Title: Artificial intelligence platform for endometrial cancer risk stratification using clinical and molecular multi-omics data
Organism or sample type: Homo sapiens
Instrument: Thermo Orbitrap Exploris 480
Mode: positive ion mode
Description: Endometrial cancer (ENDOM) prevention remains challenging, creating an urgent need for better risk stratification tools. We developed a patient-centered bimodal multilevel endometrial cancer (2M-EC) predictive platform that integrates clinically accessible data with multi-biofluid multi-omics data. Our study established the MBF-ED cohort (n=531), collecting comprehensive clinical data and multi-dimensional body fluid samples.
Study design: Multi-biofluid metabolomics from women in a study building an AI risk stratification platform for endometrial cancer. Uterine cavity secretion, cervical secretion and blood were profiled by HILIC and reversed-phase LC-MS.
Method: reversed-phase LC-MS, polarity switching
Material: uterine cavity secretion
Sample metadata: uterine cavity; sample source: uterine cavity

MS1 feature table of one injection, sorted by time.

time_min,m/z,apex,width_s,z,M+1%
0.83,123.044,5.6e6,3,-,-
0.83,262.165,5.5e6,3,-,-
0.83,169.036,5.2e6,3,-,-
0.83,84.081,5.1e6,3,-,-
0.83,112.051,5.1e6,3,-,-
0.83,282.120,4.9e6,3,-,-
0.83,651.115,4.8e6,3,-,-
0.83,230.186,4.0e6,3,-,-
0.83,686.097,3.5e6,3,-,-
0.83,191.048,3.3e6,2,-,-
0.83,695.079,3.2e6,3,1,21
0.83,147.044,3.2e6,3,-,-
0.83,113.035,2.9e6,3,-,-
0.83,355.069,2.9e6,5,-,-
0.83,723.068,2.8e6,5,-,-
0.83,313.052,2.7e6,3,-,-
0.83,586.032,2.7e6,3,-,-
0.83,110.071,2.3e6,11,-,-
0.83,564.050,2.3e6,3,-,-
0.83,717.060,2.1e6,3,-,-
0.83,215.016,1.9e6,5,-,-
0.83,327.080,1.7e6,3,-,-
0.83,95.049,1.5e6,3,-,-
0.83,91.054,1.4e6,3,-,-
0.83,131.053,1.3e6,6,-,-
0.83,212.999,1.3e6,3,-,-
0.83,189.073,1.3e6,3,-,-
0.83,154.047,1.3e6,2,-,-
0.83,102.128,1.3e6,5,-,-
0.83,76.039,1.1e6,3,-,-
0.83,166.072,1.1e6,3,-,-
0.83,220.019,1.1e6,6,-,-
0.83,190.144,9.0e5,2,-,-
0.83,79.021,8.9e5,4,-,-
0.83,347.025,8.4e5,4,-,-
0.83,144.065,8.2e5,7,-,-
0.85,657.123,1.0e7,3,1,29
0.85,344.059,1.0e7,3,1,9
0.85,173.078,7.7e6,3,-,-
0.85,123.055,7.4e6,4,-,-
0.85,184.073,6.7e6,7,-,-
0.85,152.057,5.7e6,3,-,-
0.85,484.116,5.5e6,3,-,-
0.85,392.034,4.9e6,3,-,-
0.85,664.116,4.8e6,3,-,-
0.85,258.110,4.0e6,7,-,-
0.85,378.133,3.7e6,2,-,-
0.85,119.049,3.4e6,3,-,-
0.85,308.081,3.3e6,3,-,-
0.85,843.869,3.1e6,4,-,-
0.85,104.053,3.0e6,3,-,-
0.85,255.091,2.9e6,3,-,-
0.85,366.041,2.9e6,3,-,-
0.85,155.974,2.8e6,4,-,-
0.85,673.096,2.8e6,3,-,-
0.85,290.135,2.7e6,3,-,-
0.85,126.022,2.2e6,10,-,-
0.85,118.123,2.0e6,3,-,-
0.85,128.071,2.0e6,3,-,-
0.85,155.081,1.7e6,2,-,-
0.85,181.009,1.7e6,7,-,-
0.85,346.041,1.6e6,4,-,-
0.85,360.032,1.6e6,3,-,-
0.85,859.843,1.6e6,4,-,-
0.85,386.026,1.6e6,3,-,-
0.85,388.023,1.5e6,3,-,-
0.85,80.050,1.5e6,4,-,-
0.85,74.060,1.4e6,8,-,-
0.85,156.063,1.3e6,3,-,-
0.85,270.958,1.2e6,3,-,-
0.85,382.014,1.2e6,3,-,-
0.85,821.887,1.1e6,3,-,-
0.85,276.144,1.0e6,3,-,-
0.85,403.996,1.0e6,3,-,-
0.85,383.022,9.2e5,3,-,-
0.86,400.115,2.3e6,3,-,-
0.86,739.042,1.6e6,5,-,-
0.86,102.091,1.1e6,7,-,-
0.86,410.004,1.1e6,3,-,-
0.86,192.159,1.0e6,4,-,-
0.86,173.985,1.0e6,7,-,-
0.86,178.993,8.6e5,6,-,-
0.86,109.076,8.1e5,3,-,-
0.87,149.018,1.1e7,3,-,-
0.87,164.992,2.4e6,3,-,-
0.87,219.170,1.8e6,4,-,-
0.87,79.018,1.7e6,3,-,-
0.87,142.948,1.7e6,11,-,-
0.87,184.980,1.3e6,2,-,-
0.87,108.042,8.5e5,3,-,-
0.87,212.053,8.1e5,3,-,-
0.88,150.977,3.8e6,16,-,-
0.88,180.904,3.5e6,9,-,-
0.88,158.964,9.6e5,3,-,-
0.89,196.878,1.2e6,9,-,-
0.89,316.137,1.1e6,5,-,-
0.89,329.019,9.9e5,14,-,-
0.91,196.118,1.3e6,17,-,-
0.91,274.965,1.1e6,10,-,-
0.91,176.041,9.0e5,13,-,-
